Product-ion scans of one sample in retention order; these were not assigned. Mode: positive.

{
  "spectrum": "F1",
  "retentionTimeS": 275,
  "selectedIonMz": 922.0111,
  "mz": [789.982,922.007],
  "rel": [5.1,100.0]
}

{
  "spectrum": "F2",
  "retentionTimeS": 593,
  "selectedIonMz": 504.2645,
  "mz": [468.236,486.251,487.253,488.292,504.262],
  "rel": [3.0,15.1,9.0,3.6,100.0]
}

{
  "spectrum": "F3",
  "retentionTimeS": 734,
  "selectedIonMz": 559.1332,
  "mz": [207.032,223.065,224.067,226.048,266.999,267.999,281.053,282.049,355.070,356.069,357.068,358.064,559.130],
  "rel": [13.5,9.4,6.7,4.8,13.5,9.2,5.3,14.2,10.5,10.6,7.4,5.2,100.0]
}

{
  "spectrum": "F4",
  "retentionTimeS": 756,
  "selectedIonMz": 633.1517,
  "mz": [147.071,174.955,200.953,207.034,216.944,223.063,224.066,225.045,225.062,226.952,266.999,268.000,268.994,281.051,282.052,283.051,285.006,286.015,297.078,341.015,342.019,343.013,355.068,356.069,357.068,358.068,633.149],
  "rel": [2.9,2.9,4.8,7.9,4.1,8.6,4.3,3.5,4.4,4.5,13.2,4.0,3.8,10.0,8.2,4.4,3.0,3.0,3.6,4.4,4.3,5.7,15.2,10.5,16.0,2.9,100.0]
}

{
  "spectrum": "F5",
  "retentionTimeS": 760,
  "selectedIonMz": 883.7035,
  "mz": [226.951,336.928,881.704,883.699],
  "rel": [9.6,4.4,32.6,100.0]
}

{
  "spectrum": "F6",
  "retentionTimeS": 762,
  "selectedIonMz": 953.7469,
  "mz": [158.966,200.950,226.950,953.742],
  "rel": [5.8,9.9,6.6,100.0]
}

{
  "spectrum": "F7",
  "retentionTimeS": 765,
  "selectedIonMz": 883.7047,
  "mz": [158.965,200.951,226.951,881.705,883.698],
  "rel": [6.4,4.1,3.6,38.6,100.0]
}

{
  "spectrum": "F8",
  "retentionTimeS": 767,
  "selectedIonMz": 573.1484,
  "mz": [147.067,200.952,207.033,209.028,237.079,238.083,267.000,268.994,269.993,281.051,282.051,355.069,356.067,357.068,569.307,573.145],
  "rel": [4.2,5.0,5.0,5.0,17.1,5.0,8.8,5.0,4.1,12.6,14.2,7.4,8.3,6.5,5.0,100.0]
}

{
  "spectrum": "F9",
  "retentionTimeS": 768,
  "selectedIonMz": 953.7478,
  "mz": [200.951,226.951,297.293,298.301,311.310,529.428,530.430,953.743],
  "rel": [5.6,6.9,4.4,5.0,3.7,4.9,3.5,100.0]
}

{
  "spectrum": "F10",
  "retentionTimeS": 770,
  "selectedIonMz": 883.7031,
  "mz": [158.964,174.953,226.952,301.209,411.187,881.703,883.700],
  "rel": [2.6,3.1,4.3,3.2,4.7,36.2,100.0]
}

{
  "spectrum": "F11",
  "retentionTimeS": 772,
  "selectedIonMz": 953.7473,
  "mz": [226.951,277.146,297.296,311.311,411.186,445.328,951.872,953.742],
  "rel": [7.2,4.1,5.3,3.5,3.9,4.0,3.1,100.0]
}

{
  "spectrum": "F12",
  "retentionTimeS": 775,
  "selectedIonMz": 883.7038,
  "mz": [200.952,226.951,336.925,411.186,446.334,881.703,883.700],
  "rel": [2.5,2.9,1.9,2.3,2.2,41.3,100.0]
}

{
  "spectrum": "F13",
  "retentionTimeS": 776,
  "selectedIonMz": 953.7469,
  "mz": [158.965,193.052,200.954,226.951,297.297,311.312,315.304,446.332,530.430,953.743],
  "rel": [1.8,1.7,1.9,3.4,2.3,2.4,1.8,2.1,2.0,100.0]
}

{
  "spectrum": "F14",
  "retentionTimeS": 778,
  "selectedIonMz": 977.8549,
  "mz": [158.966,200.953,226.952,937.858,938.866,939.856,977.852],
  "rel": [4.8,6.6,7.5,4.1,3.6,4.7,100.0]
}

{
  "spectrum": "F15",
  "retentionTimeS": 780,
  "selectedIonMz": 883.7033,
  "mz": [200.952,226.953,881.618,881.702,883.700],
  "rel": [3.2,4.0,4.9,49.7,100.0]
}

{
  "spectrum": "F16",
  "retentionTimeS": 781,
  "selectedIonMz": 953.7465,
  "mz": [158.963,193.053,200.954,226.951,297.296,529.431,530.427,953.742],
  "rel": [1.7,2.6,2.1,2.7,5.2,2.7,2.2,100.0]
}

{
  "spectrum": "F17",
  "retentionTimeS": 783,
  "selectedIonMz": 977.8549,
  "mz": [158.965,200.953,226.951,504.871,938.865,939.863,977.851],
  "rel": [4.3,5.2,5.0,3.1,3.3,4.7,100.0]
}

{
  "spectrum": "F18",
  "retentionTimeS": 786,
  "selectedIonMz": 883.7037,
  "mz": [158.967,226.950,413.271,881.702,883.700],
  "rel": [2.1,3.8,1.8,42.6,100.0]
}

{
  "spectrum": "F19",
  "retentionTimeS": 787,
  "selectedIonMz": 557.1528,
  "mz": [148.956,174.953,200.954,207.033,208.032,209.030,216.941,221.084,223.064,224.064,225.064,267.000,268.000,268.995,281.051,282.052,283.048,299.059,341.018,342.018,343.019,344.014,352.912,355.068,356.068,357.065,358.069,557.150],
  "rel": [14.9,5.8,4.8,17.3,5.4,4.5,15.3,7.2,9.5,5.6,6.1,9.1,7.8,12.7,18.1,8.9,11.0,4.0,5.2,5.3,7.4,4.1,5.6,11.4,12.4,11.4,4.8,100.0]
}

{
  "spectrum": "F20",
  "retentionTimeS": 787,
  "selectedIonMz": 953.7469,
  "mz": [158.965,179.004,226.951,277.145,297.298,311.312,446.338,529.428,530.429,531.424,697.620,698.616,951.727,953.744],
  "rel": [2.1,3.0,4.1,2.0,3.7,3.0,1.5,3.0,1.7,2.1,3.1,1.6,1.8,100.0]
}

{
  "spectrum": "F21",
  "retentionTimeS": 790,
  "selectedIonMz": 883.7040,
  "mz": [200.952,226.951,478.884,783.691,881.703,883.700],
  "rel": [2.9,4.3,1.6,1.9,48.1,100.0]
}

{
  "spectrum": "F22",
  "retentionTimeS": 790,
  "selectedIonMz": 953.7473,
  "mz": [158.965,179.001,193.054,200.952,226.952,297.295,312.313,381.389,507.290,529.428,531.432,653.349,950.819,951.561,951.740,953.743],
  "rel": [2.8,1.3,2.1,3.2,3.0,3.2,1.5,1.5,2.9,2.7,1.3,1.8,1.8,6.6,1.4,100.0]
}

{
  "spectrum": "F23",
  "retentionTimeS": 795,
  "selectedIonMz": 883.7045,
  "mz": [158.966,200.953,226.952,529.428,772.673,881.703,883.701],
  "rel": [2.2,3.5,2.0,2.4,2.1,45.6,100.0]
}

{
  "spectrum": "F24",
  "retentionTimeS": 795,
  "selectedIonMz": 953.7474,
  "mz": [158.964,179.000,193.055,200.957,226.951,277.149,297.297,298.301,311.313,315.306,381.390,431.283,445.331,529.429,546.870,949.820,951.728,951.861,953.743],
  "rel": [1.6,2.0,1.7,1.4,3.2,1.7,4.1,1.5,2.2,1.3,1.2,1.9,1.9,2.6,1.4,2.1,1.2,1.3,100.0]
}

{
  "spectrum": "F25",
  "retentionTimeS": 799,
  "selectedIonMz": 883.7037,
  "mz": [200.954,226.950,242.945,413.220,478.876,519.382,771.670,783.685,881.703,883.700],
  "rel": [3.5,1.7,1.6,1.5,1.5,1.5,1.9,1.8,51.6,100.0]
}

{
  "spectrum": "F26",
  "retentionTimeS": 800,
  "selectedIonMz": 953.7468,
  "mz": [200.953,226.951,297.296,298.298,310.927,311.312,315.304,316.312,381.389,445.336,529.425,530.428,531.427,949.825,950.821,951.881,953.743],
  "rel": [2.1,1.7,2.8,1.2,1.1,1.7,1.1,1.1,1.0,1.2,1.1,1.7,1.3,1.1,1.6,1.4,100.0]
}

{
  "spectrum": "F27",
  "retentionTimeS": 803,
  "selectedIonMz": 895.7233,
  "mz": [200.953,226.952,352.921,378.915,420.902,488.890,783.686,784.689,785.684,786.687,895.717],
  "rel": [9.1,7.0,4.5,5.0,4.5,4.4,15.0,16.2,7.9,4.6,100.0]
}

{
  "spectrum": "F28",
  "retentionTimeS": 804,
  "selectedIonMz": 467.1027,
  "mz": [147.067,148.067,149.065,190.943,200.950,207.032,209.029,325.987,327.983,341.016,342.018,343.013,344.011,345.011,467.100],
  "rel": [2.9,3.9,3.8,7.7,3.5,4.4,3.1,3.8,2.9,7.9,16.7,13.4,3.9,2.9,100.0]
}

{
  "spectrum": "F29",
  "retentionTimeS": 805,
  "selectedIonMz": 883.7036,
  "mz": [200.954,226.950,771.667,773.676,783.690,881.703,883.700],
  "rel": [2.7,1.4,1.4,1.8,2.0,41.7,100.0]
}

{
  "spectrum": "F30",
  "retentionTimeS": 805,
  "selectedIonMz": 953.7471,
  "mz": [179.001,193.055,200.952,226.951,297.297,298.300,311.312,329.329,445.334,446.335,519.315,529.423,530.428,949.818,951.728,953.743],
  "rel": [2.4,2.3,2.0,4.6,2.3,1.1,1.2,1.1,1.2,1.1,2.0,1.2,2.0,1.2,1.5,100.0]
}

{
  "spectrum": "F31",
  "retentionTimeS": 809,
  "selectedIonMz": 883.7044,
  "mz": [158.967,200.953,226.951,336.931,519.382,530.430,771.671,772.669,783.688,881.705,883.701],
  "rel": [2.1,2.6,3.4,1.9,1.3,1.2,1.8,1.8,4.1,50.6,100.0]
}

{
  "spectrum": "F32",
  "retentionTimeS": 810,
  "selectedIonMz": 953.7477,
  "mz": [179.003,179.999,200.953,226.952,267.036,277.146,297.298,298.300,311.313,315.305,316.310,697.618,699.617,953.744],
  "rel": [1.3,1.2,1.1,2.7,1.1,1.4,2.8,2.1,2.2,1.2,1.1,1.2,1.0,100.0]
}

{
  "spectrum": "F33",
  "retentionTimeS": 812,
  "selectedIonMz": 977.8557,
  "mz": [179.003,200.954,226.952,937.862,938.862,939.872,973.724,977.852],
  "rel": [2.0,3.2,6.7,5.7,4.7,2.2,2.4,100.0]
}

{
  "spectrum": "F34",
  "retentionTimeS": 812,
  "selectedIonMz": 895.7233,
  "mz": [174.953,200.952,226.952,420.904,488.887,783.687,784.690,785.693,895.720],
  "rel": [5.7,8.0,6.6,6.0,4.9,16.3,20.6,8.9,100.0]
}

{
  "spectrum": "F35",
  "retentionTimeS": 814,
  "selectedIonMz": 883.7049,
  "mz": [179.001,183.012,200.953,226.951,478.879,546.864,771.672,783.687,881.704,883.701],
  "rel": [1.9,1.4,1.5,2.3,1.2,1.7,1.7,2.6,40.2,100.0]
}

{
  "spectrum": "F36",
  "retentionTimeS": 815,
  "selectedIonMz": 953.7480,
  "mz": [180.001,193.052,200.952,226.951,237.081,263.094,277.148,297.297,298.302,311.315,329.323,445.332,446.335,529.429,697.615,953.745],
  "rel": [1.0,2.6,2.0,2.7,1.2,1.1,1.7,2.1,2.3,2.2,1.4,1.1,1.3,1.4,0.9,100.0]
}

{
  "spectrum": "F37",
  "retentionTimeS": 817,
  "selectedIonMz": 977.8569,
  "mz": [158.964,200.950,226.951,937.869,938.863,940.870,973.726,977.852],
  "rel": [2.3,3.1,7.2,2.8,4.3,2.3,2.4,100.0]
}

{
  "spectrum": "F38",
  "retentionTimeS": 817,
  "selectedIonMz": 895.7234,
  "mz": [158.965,200.952,226.953,352.912,783.687,784.691,785.690,787.698,895.719],
  "rel": [4.1,7.6,6.8,4.1,11.6,17.3,16.0,3.8,100.0]
}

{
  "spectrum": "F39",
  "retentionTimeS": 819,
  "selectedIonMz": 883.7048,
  "mz": [158.964,200.954,216.944,226.952,519.389,770.674,771.675,783.689,881.704,882.045,883.701],
  "rel": [1.2,1.6,1.3,2.0,1.4,1.3,1.3,1.8,42.3,1.9,100.0]
}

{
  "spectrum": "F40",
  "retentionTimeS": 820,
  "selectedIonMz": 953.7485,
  "mz": [158.964,179.001,193.053,194.017,226.951,237.080,297.295,298.301,311.313,315.305,445.333,478.882,529.428,530.434,531.424,546.863,589.396,697.614,698.615,949.813,950.809,951.826,953.743],
  "rel": [1.5,1.4,1.8,1.0,1.8,2.1,3.6,1.2,1.6,1.1,1.3,1.0,1.5,1.0,1.1,1.2,1.2,1.3,1.2,1.3,0.9,1.1,100.0]
}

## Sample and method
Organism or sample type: Streptomyces
MS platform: Bruker maXis ESI Quadrupole TOF
Material: agar culture extract
Medium: YPM agar
Extract: methanol, solid phase extraction
Tags: Streptomyces, Insect-associated
Repository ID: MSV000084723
